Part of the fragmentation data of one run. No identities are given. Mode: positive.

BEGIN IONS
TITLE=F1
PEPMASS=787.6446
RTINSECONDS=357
184.0745 40
185.0773 13
186.0789 5
729.5911 5
734.5630 100
END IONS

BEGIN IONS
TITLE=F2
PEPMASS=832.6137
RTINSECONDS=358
184.0744 40
341.3078 15
627.5369 100
812.5466 31
END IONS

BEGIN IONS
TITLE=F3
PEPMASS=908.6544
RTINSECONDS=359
184.0741 69
185.0766 13
186.0776 4
627.5333 5
695.5005 23
723.5317 28
806.5726 3
807.5764 18
808.5673 5
822.6023 5
832.5861 100
880.4974 10
880.5781 88
905.7074 3
END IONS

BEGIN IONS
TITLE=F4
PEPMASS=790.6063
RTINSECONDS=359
184.0740 19
369.3521 10
404.3900 4
549.4920 3
571.4707 7
604.5413 2
605.5447 12
649.5205 12
695.4583 12
732.5562 100
754.5393 68
END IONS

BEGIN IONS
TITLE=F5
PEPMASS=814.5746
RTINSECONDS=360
603.5358 7
627.5349 5
628.5403 6
629.5419 34
673.5188 100
806.5720 9
END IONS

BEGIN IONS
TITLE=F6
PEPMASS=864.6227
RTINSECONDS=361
184.0742 12
723.5356 24
806.5697 100
822.6036 4
END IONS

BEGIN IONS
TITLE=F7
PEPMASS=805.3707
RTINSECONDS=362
125.0002 3
184.0731 100
651.5297 9
END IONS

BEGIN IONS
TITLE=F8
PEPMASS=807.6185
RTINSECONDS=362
86.0980 4
125.0005 9
184.0733 100
184.8568 7
184.9657 5
185.0753 35
496.3393 4
497.3429 4
551.3322 3
624.5060 3
804.9995 25
END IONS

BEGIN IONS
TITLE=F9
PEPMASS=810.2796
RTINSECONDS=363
125.0003 4
184.0742 100
185.0769 39
186.0783 28
187.0815 6
625.5188 19
807.5749 68
807.9941 4
END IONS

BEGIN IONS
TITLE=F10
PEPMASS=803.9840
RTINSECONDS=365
184.0741 9
339.2925 3
621.4835 7
623.5045 91
745.4807 6
764.5401 100
783.5782 2
END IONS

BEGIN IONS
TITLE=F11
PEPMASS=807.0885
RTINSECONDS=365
86.0984 2
125.0006 5
184.0739 100
185.0766 23
623.5076 3
764.5430 3
804.5568 5
804.9985 9
END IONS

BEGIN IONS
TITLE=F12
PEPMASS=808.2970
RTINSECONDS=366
125.0010 2
184.0743 100
185.0771 27
186.0786 10
805.9976 6
806.5673 3
END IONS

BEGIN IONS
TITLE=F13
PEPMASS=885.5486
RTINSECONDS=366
184.0740 16
341.3066 3
627.5311 46
629.5501 6
630.5425 7
631.5540 35
651.5288 40
674.5273 3
675.5264 35
700.5367 6
758.5682 100
782.5698 4
783.5800 4
799.5396 3
808.5757 35
816.5566 94
833.5815 4
868.5178 6
END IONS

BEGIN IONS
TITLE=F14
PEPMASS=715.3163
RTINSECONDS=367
184.0743 3
252.2698 6
264.2702 60
282.2809 7
413.3319 3
490.4924 4
502.5002 13
504.5130 3
520.5125 46
538.5145 6
547.4003 3
557.5043 3
681.4733 68
682.5590 100
683.4705 9
698.5065 35
700.5029 4
700.5747 36
END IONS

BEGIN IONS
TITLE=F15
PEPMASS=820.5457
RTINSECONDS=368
125.0013 4
184.0737 100
338.3075 4
385.2753 18
478.3336 3
496.3409 4
526.3312 3
761.4497 3
782.5712 98
END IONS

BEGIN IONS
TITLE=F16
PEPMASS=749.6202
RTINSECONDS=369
184.0737 88
720.5549 100
749.6131 16
END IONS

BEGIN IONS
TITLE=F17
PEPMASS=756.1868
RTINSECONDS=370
184.0734 42
720.5515 100
749.5412 3
749.6100 37
END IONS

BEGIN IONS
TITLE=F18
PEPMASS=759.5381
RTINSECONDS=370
86.0973 3
125.0002 7
184.0730 100
184.8560 4
184.9614 6
185.0752 37
496.3382 2
497.3413 3
576.5060 2
720.5559 7
749.6147 3
756.5601 2
757.1538 16
END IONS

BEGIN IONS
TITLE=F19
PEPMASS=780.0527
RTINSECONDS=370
125.0000 4
184.0735 100
185.0762 22
597.4825 3
651.5308 3
721.4751 6
759.5729 93
END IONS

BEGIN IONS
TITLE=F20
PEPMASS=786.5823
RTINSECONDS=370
164.0089 6
184.0741 29
185.0766 8
186.0771 6
575.5049 3
591.5322 4
597.4838 13
623.5052 8
645.4868 45
651.5378 6
663.4911 2
721.4729 17
743.4631 30
759.5720 69
780.5525 100
END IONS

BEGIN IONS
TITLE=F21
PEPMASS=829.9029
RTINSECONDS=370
184.0766 4
621.4830 20
623.4991 3
645.4839 16
743.4603 11
745.4738 17
759.5757 9
780.5544 13
786.5033 79
786.5796 31
804.5504 100
END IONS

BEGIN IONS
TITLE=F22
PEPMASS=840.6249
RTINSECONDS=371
184.0736 14
654.5505 2
655.5555 12
699.5327 100
782.5682 90
835.5953 48
END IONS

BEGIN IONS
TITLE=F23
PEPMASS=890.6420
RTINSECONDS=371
184.0733 18
613.5536 3
655.5566 11
699.5344 100
759.5752 2
782.5685 69
832.5829 88
835.5927 4
840.5543 77
890.6299 20
END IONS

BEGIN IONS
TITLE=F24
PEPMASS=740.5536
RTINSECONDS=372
184.0742 22
185.0779 2
201.1644 2
266.2859 6
279.2690 4
313.2748 6
359.2591 56
364.2631 29
438.2983 2
482.2709 2
581.4960 19
599.5031 64
704.4978 2
722.5190 97
740.5443 100
END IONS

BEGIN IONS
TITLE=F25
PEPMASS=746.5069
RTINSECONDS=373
184.0739 100
277.2533 3
313.2761 5
359.2594 5
362.2461 10
364.2607 6
383.2596 9
385.2740 11
575.5042 5
581.4967 3
599.5052 58
605.4935 6
623.5027 3
722.5112 29
740.5463 81
END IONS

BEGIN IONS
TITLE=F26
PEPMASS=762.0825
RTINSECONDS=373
184.0738 42
185.0768 4
186.0776 4
362.2490 2
385.2733 3
577.5187 4
599.5063 3
740.5408 6
746.4962 5
746.5709 100
END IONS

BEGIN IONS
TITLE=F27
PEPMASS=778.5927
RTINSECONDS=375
184.0732 21
579.5350 7
581.5407 4
623.5045 100
720.5532 5
770.5529 17
778.5935 73
END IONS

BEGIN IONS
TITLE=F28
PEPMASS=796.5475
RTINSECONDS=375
184.0738 59
338.3051 4
361.2750 18
784.5863 100
END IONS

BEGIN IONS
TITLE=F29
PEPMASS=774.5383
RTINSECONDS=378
184.0743 5
195.0026 2
253.2536 2
327.2893 4
387.2899 3
579.5355 100
633.5188 5
716.5575 15
774.5419 41
END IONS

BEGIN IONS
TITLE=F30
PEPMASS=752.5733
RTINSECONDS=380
579.5351 29
580.5382 100
594.5565 2
752.5624 11
END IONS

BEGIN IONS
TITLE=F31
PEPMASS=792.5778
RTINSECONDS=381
184.0736 20
579.5351 3
580.5396 18
606.5518 2
607.5574 12
649.5187 9
650.5234 13
651.5260 100
734.5686 4
752.5706 2
END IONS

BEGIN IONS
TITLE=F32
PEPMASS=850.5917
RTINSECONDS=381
184.0732 20
385.2724 7
414.2752 3
544.3463 2
599.5005 2
607.5598 2
613.5560 18
626.5222 5
650.5220 3
651.5247 32
657.5231 3
665.5515 13
790.4980 5
792.5801 82
798.5626 71
850.5958 100
END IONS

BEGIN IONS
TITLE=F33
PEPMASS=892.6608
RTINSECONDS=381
184.0735 21
613.5614 3
626.5260 3
651.5312 8
665.5501 10
790.5005 3
792.5861 33
798.5715 15
834.6013 100
850.5939 65
892.6511 31
END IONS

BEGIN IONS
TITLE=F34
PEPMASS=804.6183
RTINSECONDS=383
184.0735 9
579.5382 2
603.5344 13
647.5037 12
729.4884 5
745.4755 6
746.5627 19
772.5882 14
788.5573 100
END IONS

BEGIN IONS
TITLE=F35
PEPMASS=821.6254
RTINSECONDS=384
184.0737 100
185.0758 10
734.5701 18
818.9805 3
END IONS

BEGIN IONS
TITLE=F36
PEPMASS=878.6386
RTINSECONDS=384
184.0737 17
734.5724 6
820.5844 16
821.5908 100
END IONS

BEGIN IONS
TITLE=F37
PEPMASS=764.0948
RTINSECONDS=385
184.0742 14
478.3346 7
496.3444 2
570.5219 26
579.5356 62
581.5429 2
623.5034 41
694.5148 36
734.5667 26
753.5895 100
END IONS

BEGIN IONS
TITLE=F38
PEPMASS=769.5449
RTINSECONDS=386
184.0742 22
339.2909 18
579.5341 4
580.5386 37
625.5196 100
626.5250 6
627.5284 5
628.5287 29
752.5505 3
766.5676 40
END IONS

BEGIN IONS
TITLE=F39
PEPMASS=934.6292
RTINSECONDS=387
184.0738 17
631.5649 2
675.5362 83
816.5573 57
934.6348 100
END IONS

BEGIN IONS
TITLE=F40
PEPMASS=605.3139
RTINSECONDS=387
117.0109 18
347.1779 6
575.3041 44
603.3633 1
605.3182 100
END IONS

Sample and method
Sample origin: Mus musculus
Method: QTOF positive mode
Time: 1 year old
Material: retinal tissue
Sex: male
Genotype: ABCA1/ABCG1 double knockout, RPE specific (Tyrosinase Cre)
Dataset: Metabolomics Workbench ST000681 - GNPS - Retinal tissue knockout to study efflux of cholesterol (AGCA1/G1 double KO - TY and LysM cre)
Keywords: Metabolomics Workbench, ST000681, MS analysis
